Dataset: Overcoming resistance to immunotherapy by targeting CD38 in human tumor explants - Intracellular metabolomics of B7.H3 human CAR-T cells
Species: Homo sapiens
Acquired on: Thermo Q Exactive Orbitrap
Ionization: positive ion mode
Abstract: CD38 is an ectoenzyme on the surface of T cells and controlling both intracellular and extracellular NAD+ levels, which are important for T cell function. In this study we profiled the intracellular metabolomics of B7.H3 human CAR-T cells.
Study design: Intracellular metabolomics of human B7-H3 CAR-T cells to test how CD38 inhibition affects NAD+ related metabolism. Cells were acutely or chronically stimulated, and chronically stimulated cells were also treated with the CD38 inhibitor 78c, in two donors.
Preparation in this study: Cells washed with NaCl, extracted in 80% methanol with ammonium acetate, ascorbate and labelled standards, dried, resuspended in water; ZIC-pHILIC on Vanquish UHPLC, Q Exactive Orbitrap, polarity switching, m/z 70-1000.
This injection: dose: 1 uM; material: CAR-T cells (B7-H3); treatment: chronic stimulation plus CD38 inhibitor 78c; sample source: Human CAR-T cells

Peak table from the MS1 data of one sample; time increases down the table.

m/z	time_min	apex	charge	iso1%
138.066	0.08	2.5e6	-	-
156.077	0.08	2.4e6	-	-
170.093	0.08	2.3e6	-	-
113.071	0.08	2.3e6	-	-
167.093	0.08	2.3e6	-	-
117.066	0.08	2.2e6	-	-
181.109	0.08	2.0e6	-	-
168.113	0.08	1.9e6	-	-
165.077	0.08	1.9e6	-	-
169.109	0.08	1.8e6	-	-
175.098	0.08	1.8e6	-	-
220.120	0.08	1.7e6	-	-
145.097	0.08	1.7e6	-	-
141.077	0.08	1.7e6	-	-
194.104	0.08	1.7e6	-	-
148.087	0.08	1.7e6	-	-
164.093	0.08	1.7e6	-	-
144.113	0.08	1.6e6	-	-
114.066	0.08	1.6e6	-	-
208.120	0.08	1.5e6	-	-
197.104	0.08	1.5e6	-	-
209.104	0.08	1.5e6	-	-
217.120	0.08	1.4e6	-	-
153.077	0.08	1.4e6	-	-
206.104	0.08	1.4e6	-	-
191.093	0.08	1.3e6	-	-
131.082	0.08	1.3e6	-	-
202.109	0.08	1.3e6	-	-
177.114	0.08	1.3e6	-	-
168.077	0.08	1.3e6	-	-
184.108	0.08	1.2e6	-	-
195.088	0.08	1.2e6	-	-
164.082	0.08	1.2e6	-	-
205.109	0.08	1.2e6	-	-
182.093	0.08	1.2e6	-	-
232.120	0.08	1.1e6	-	-
158.093	0.08	1.1e6	-	-
142.061	0.08	1.1e6	-	-
211.119	0.08	1.1e6	-	-
236.114	0.08	1.0e6	-	-
141.066	0.08	9.9e5	-	-
218.104	0.08	9.8e5	-	-
183.088	0.08	9.5e5	-	-
195.124	0.08	9.4e5	-	-
124.051	0.08	9.2e5	-	-
223.119	0.08	9.2e5	-	-
234.135	0.08	9.1e5	-	-
150.066	0.08	9.0e5	-	-
183.124	0.08	9.0e5	-	-
129.066	0.08	8.9e5	-	-
177.077	0.08	8.2e5	-	-
102.066	0.08	7.9e5	-	-
178.098	0.08	7.8e5	-	-
222.135	0.08	7.7e5	-	-
189.114	0.08	7.7e5	-	-
180.113	0.08	7.6e5	-	-
250.130	0.08	7.5e5	-	-
146.093	0.08	7.4e5	-	-
185.104	0.08	7.4e5	-	-
219.099	0.08	7.4e5	-	-
216.125	0.08	7.4e5	-	-
182.104	0.08	7.4e5	-	-
143.082	0.08	7.3e5	-	-
196.108	0.08	7.3e5	-	-
224.115	0.08	7.3e5	-	-
180.088	0.08	7.3e5	-	-
172.108	0.08	7.3e5	-	-
247.130	0.08	7.2e5	-	-
233.115	0.08	7.2e5	-	-
116.082	0.08	7.1e5	-	-
238.130	0.08	6.8e5	-	-
222.099	0.08	6.8e5	-	-
155.082	0.08	6.7e5	-	-
199.119	0.08	6.5e5	-	-
210.099	0.08	6.4e5	-	-
259.130	0.08	6.4e5	-	-
221.104	0.08	6.4e5	-	-
192.088	0.08	6.3e5	-	-
235.130	0.08	6.2e5	-	-
263.125	0.08	6.1e5	-	-
187.098	0.08	6.1e5	-	-
196.120	0.08	6.0e5	-	-
245.115	0.08	6.0e5	-	-
248.114	0.08	5.9e5	-	-
246.135	0.08	5.8e5	-	-
169.072	0.08	5.7e5	-	-
156.113	0.08	5.6e5	-	-
180.077	0.08	5.5e5	-	-
181.072	0.08	5.4e5	-	-
244.119	0.08	5.4e5	-	-
127.050	0.08	5.4e5	-	-
225.135	0.08	5.3e5	-	-
154.061	0.08	5.3e5	-	-
139.062	0.08	5.2e5	-	-
207.088	0.08	5.2e5	-	-
231.135	0.08	5.1e5	-	-
214.109	0.08	5.1e5	-	-
162.103	0.08	5.1e5	-	-
203.104	0.08	5.0e5	-	-
229.120	0.08	4.9e5	-	-
203.093	0.08	4.9e5	-	-
219.124	0.08	4.9e5	-	-
194.093	0.08	4.8e5	-	-
174.078	0.08	4.6e5	-	-
113.082	0.08	4.5e5	-	-
217.109	0.08	4.5e5	-	-
261.146	0.08	4.4e5	-	-
230.104	0.08	4.4e5	-	-
100.051	0.08	4.3e5	-	-
191.129	0.08	4.3e5	-	-
243.135	0.08	4.2e5	-	-
252.146	0.08	4.2e5	-	-
204.088	0.08	4.1e5	-	-
198.124	0.08	4.1e5	-	-
153.102	0.08	4.0e5	-	-
182.129	0.08	4.0e5	-	-
241.120	0.08	4.0e5	-	-
151.062	0.08	3.8e5	-	-
186.124	0.08	3.8e5	-	-
209.140	0.08	3.7e5	-	-
271.130	0.08	3.7e5	-	-
221.140	0.08	3.7e5	-	-
153.066	0.08	3.6e5	-	-
115.050	0.08	3.5e5	-	-
215.104	0.08	3.5e5	-	-
170.129	0.08	3.3e5	-	-
139.050	0.08	3.2e5	-	-
114.055	0.08	3.2e5	-	-
219.135	0.08	3.0e5	-	-
190.098	0.08	3.0e5	-	-
160.087	0.08	3.0e5	-	-
150.078	0.08	3.0e5	-	-
158.129	0.08	2.9e5	-	-
212.104	0.08	2.8e5	-	-
155.093	0.16	2.4e6	-	-
117.066	0.16	2.4e6	-	-
145.097	0.16	2.2e6	-	-
156.077	0.16	2.0e6	-	-
170.093	0.16	2.0e6	-	-
102.066	0.16	1.9e6	-	-
169.109	0.16	1.7e6	-	-
141.077	0.16	1.7e6	-	-
131.082	0.16	1.3e6	-	-
197.104	0.16	1.2e6	-	-
116.082	0.16	1.2e6	-	-
158.093	0.16	1.1e6	-	-
89.071	0.16	1.1e6	-	-
184.108	0.16	1.0e6	-	-
209.104	0.16	9.6e5	-	-
211.119	0.16	7.4e5	-	-
185.104	0.16	7.1e5	-	-
172.108	0.16	7.0e5	-	-
146.093	0.16	5.9e5	-	-
224.115	0.16	5.6e5	-	-
180.088	0.16	5.5e5	-	-
199.119	0.16	5.1e5	-	-
222.135	0.16	5.1e5	-	-
210.099	0.16	4.7e5	-	-
75.055	0.16	4.6e5	-	-
181.072	0.16	4.5e5	-	-
182.104	0.16	4.4e5	-	-
99.067	0.16	4.0e5	-	-
238.130	0.16	3.9e5	-	-
85.040	0.16	3.8e5	-	-
251.125	0.16	3.1e5	-	-
235.119	0.16	2.8e5	-	-
117.066	0.25	1.2e6	-	-
145.097	0.25	1.1e6	-	-
102.066	0.25	9.8e5	-	-
131.082	0.25	5.9e5	-	-
89.071	0.25	5.8e5	-	-
116.082	0.25	5.8e5	-	-
158.093	0.25	5.6e5	-	-
197.104	0.25	5.5e5	-	-
172.108	0.25	3.5e5	-	-
146.093	0.25	3.5e5	-	-
223.119	0.25	3.3e5	-	-
185.104	0.25	3.2e5	-	-
221.104	0.31	2.9e5	-	-
102.066	0.51	2.3e6	-	-
116.082	0.51	1.7e6	-	-
114.066	0.51	1.6e6	-	-
131.082	0.51	1.6e6	-	-
99.055	0.51	1.5e6	-	-
89.071	0.51	1.4e6	-	-
87.055	0.51	1.3e6	-	-
143.082	0.51	9.5e5	-	-
129.066	0.51	8.9e5	-	-
146.093	0.51	7.8e5	-	-
84.056	0.51	7.7e5	-	-
100.051	0.51	7.6e5	-	-
75.055	0.51	7.1e5	-	-
99.092	0.51	6.0e5	-	-
130.061	0.51	5.9e5	-	-
155.082	0.51	5.5e5	-	-
169.072	0.51	4.8e5	-	-
100.087	0.51	4.5e5	-	-
114.103	0.51	4.2e5	-	-
200.103	0.51	3.7e5	-	-
85.040	0.51	3.7e5	-	-
115.050	0.51	3.5e5	-	-
114.055	0.51	3.3e5	-	-
100.039	0.51	3.0e5	-	-
149.082	0.53	2.5e6	-	-
167.093	0.53	2.4e6	-	-
152.082	0.53	2.4e6	1	6
139.098	0.53	2.3e6	-	-
169.109	0.53	2.3e6	-	-
145.097	0.53	2.2e6	-	-
113.071	0.53	2.2e6	-	-
138.103	0.53	2.1e6	-	-
123.067	0.53	2.1e6	-	-
141.077	0.53	2.1e6	-	-
144.113	0.53	2.1e6	-	-
153.114	0.53	2.0e6	-	-
138.066	0.53	2.0e6	-	-
127.087	0.53	1.9e6	-	-
87.092	0.53	1.9e6	-	-
181.109	0.53	1.9e6	-	-
165.114	0.53	1.8e6	-	-
175.098	0.53	1.8e6	-	-
168.113	0.53	1.8e6	-	-
194.104	0.53	1.7e6	-	-
165.077	0.53	1.7e6	-	-
142.098	0.53	1.7e6	-	-
150.103	0.53	1.6e6	-	-
128.118	0.53	1.6e6	-	-
197.104	0.53	1.6e6	-	-
220.120	0.53	1.5e6	-	-
164.093	0.53	1.5e6	-	-
130.098	0.53	1.5e6	-	-
178.109	0.53	1.4e6	-	-
208.120	0.53	1.4e6	-	-
148.087	0.53	1.3e6	-	-
153.077	0.53	1.3e6	-	-
217.120	0.53	1.3e6	-	-
144.077	0.53	1.3e6	-	-
158.093	0.53	1.3e6	-	-
209.104	0.53	1.2e6	-	-
191.093	0.53	1.2e6	-	-
142.061	0.53	1.2e6	-	-
176.093	0.53	1.2e6	-	-
206.104	0.53	1.2e6	-	-
177.114	0.53	1.2e6	-	-
202.109	0.53	1.2e6	-	-
168.077	0.53	1.2e6	-	-
184.108	0.53	1.2e6	-	-
205.109	0.53	1.2e6	-	-
195.088	0.53	1.1e6	-	-
182.093	0.53	1.1e6	-	-
164.082	0.53	1.1e6	-	-
183.088	0.53	1.1e6	-	-
161.082	0.53	1.0e6	-	-
183.124	0.53	1.0e6	-	-
232.119	0.53	1.0e6	-	-
192.125	0.53	9.9e5	-	-
111.055	0.53	9.9e5	-	-
129.102	0.53	9.8e5	-	-
211.119	0.53	9.7e5	-	-
124.051	0.53	9.1e5	-	-
141.066	0.53	9.1e5	-	-
172.108	0.53	8.8e5	-	-
224.114	0.53	8.7e5	-	-
188.093	0.53	8.4e5	-	-
195.124	0.53	8.4e5	-	-
218.104	0.53	8.4e5	-	-
134.071	0.53	8.3e5	-	-
178.098	0.53	8.2e5	-	-
222.135	0.53	8.1e5	-	-
236.115	0.53	8.1e5	-	-
196.120	0.53	7.9e5	-	-
234.135	0.53	7.7e5	-	-
180.088	0.53	7.6e5	-	-
223.119	0.53	7.6e5	-	-
180.113	0.53	7.6e5	-	-
219.099	0.53	7.4e5	-	-
177.077	0.53	7.4e5	-	-
185.104	0.53	7.3e5	-	-
216.125	0.53	7.3e5	-	-
189.114	0.53	7.2e5	-	-
171.088	0.53	7.1e5	-	-
150.066	0.53	6.9e5	-	-
156.113	0.53	6.8e5	-	-
250.130	0.53	6.7e5	-	-
199.119	0.53	6.7e5	-	-
247.130	0.53	6.6e5	-	-
222.099	0.53	6.6e5	-	-
204.125	0.53	6.4e5	-	-
233.115	0.53	6.4e5	-	-
259.130	0.53	6.3e5	-	-
212.114	0.53	6.3e5	-	-
182.104	0.53	6.3e5	-	-
196.108	0.53	6.2e5	-	-
198.099	0.53	6.2e5	-	-
238.130	0.53	6.1e5	-	-
181.072	0.53	6.0e5	-	-
113.082	0.53	5.8e5	-	-
108.056	0.53	5.8e5	-	-
186.088	0.53	5.7e5	-	-
157.097	0.53	5.7e5	-	-
221.104	0.53	5.5e5	-	-
192.088	0.53	5.5e5	-	-
235.130	0.53	5.4e5	-	-
210.099	0.53	5.4e5	-	-
194.093	0.53	5.3e5	-	-
246.135	0.53	5.2e5	-	-
227.114	0.53	5.2e5	-	-
141.102	0.53	5.2e5	-	-
203.104	0.53	5.2e5	-	-
187.098	0.53	5.1e5	-	-
99.067	0.53	5.1e5	-	-
248.115	0.53	5.0e5	-	-
221.115	0.53	5.0e5	-	-
225.135	0.53	5.0e5	-	-
127.050	0.53	5.0e5	-	-
152.093	0.53	5.0e5	-	-
245.115	0.53	5.0e5	-	-
226.130	0.53	4.9e5	-	-
162.103	0.53	4.9e5	-	-
219.124	0.53	4.9e5	-	-
261.146	0.53	4.8e5	-	-
180.077	0.53	4.8e5	-	-
139.062	0.53	4.6e5	-	-
204.088	0.53	4.6e5	-	-
167.129	0.53	4.5e5	-	-
207.088	0.53	4.5e5	-	-
235.119	0.53	4.4e5	-	-
244.120	0.53	4.4e5	-	-
214.109	0.53	4.4e5	-	-
198.124	0.53	4.3e5	-	-
229.120	0.53	4.3e5	-	-
263.125	0.53	4.2e5	-	-
127.098	0.53	4.2e5	-	-
277.141	0.53	4.2e5	-	-
166.109	0.53	4.2e5	-	-
152.118	0.53	4.1e5	-	-
182.129	0.53	4.1e5	-	-
209.140	0.53	4.1e5	-	-
230.104	0.53	4.1e5	-	-
203.093	0.53	4.1e5	-	-
127.062	0.53	4.0e5	-	-
251.125	0.53	4.0e5	-	-
243.135	0.53	3.9e5	-	-
262.130	0.53	3.9e5	-	-
198.088	0.53	3.9e5	-	-
231.135	0.53	3.8e5	-	-
210.135	0.53	3.8e5	-	-
273.146	0.53	3.8e5	-	-
225.098	0.53	3.7e5	-	-
234.099	0.53	3.7e5	-	-
174.078	0.53	3.7e5	-	-
217.109	0.53	3.6e5	-	-
186.124	0.53	3.6e5	-	-
241.120	0.53	3.6e5	-	-
219.135	0.53	3.5e5	-	-
271.130	0.53	3.5e5	-	-
252.146	0.53	3.5e5	-	-
191.129	0.53	3.5e5	-	-
180.125	0.53	3.5e5	-	-
138.077	0.53	3.5e5	-	-
228.124	0.53	3.5e5	-	-
205.120	0.53	3.4e5	-	-
265.141	0.53	3.4e5	-	-
153.066	0.53	3.3e5	-	-
249.146	0.53	3.3e5	-	-
252.109	0.53	3.3e5	-	-
239.114	0.53	3.3e5	-	-
150.078	0.53	3.3e5	-	-
190.098	0.53	3.3e5	-	-
208.109	0.53	3.2e5	-	-
158.129	0.53	3.2e5	-	-
176.082	0.53	3.2e5	-	-
215.104	0.53	3.1e5	-	-
206.140	0.53	3.1e5	-	-
218.140	0.53	3.1e5	-	-
168.088	0.53	3.1e5	-	-
159.113	0.53	3.1e5	-	-
221.140	0.53	3.1e5	-	-
189.077	0.53	3.1e5	-	-
166.061	0.53	3.0e5	-	-
274.141	0.53	3.0e5	-	-
264.146	0.53	3.0e5	-	-
200.094	0.53	3.0e5	-	-
192.113	0.53	2.8e5	-	-
286.141	0.53	2.8e5	-	-
255.135	0.53	2.7e5	-	-
119.082	0.59	1.8e6	-	-
86.084	0.59	3.6e5	-	-
194.104	0.85	8.0e5	-	-
209.104	0.85	6.3e5	-	-
124.051	0.85	5.1e5	-	-
211.119	0.85	4.5e5	-	-
236.114	0.85	3.7e5	-	-
185.104	0.85	3.6e5	-	-
250.130	0.85	3.6e5	-	-
238.130	0.85	3.6e5	-	-
219.099	0.85	3.6e5	-	-
222.135	0.85	3.4e5	-	-
224.115	0.85	3.3e5	-	-
199.120	0.85	3.3e5	-	-
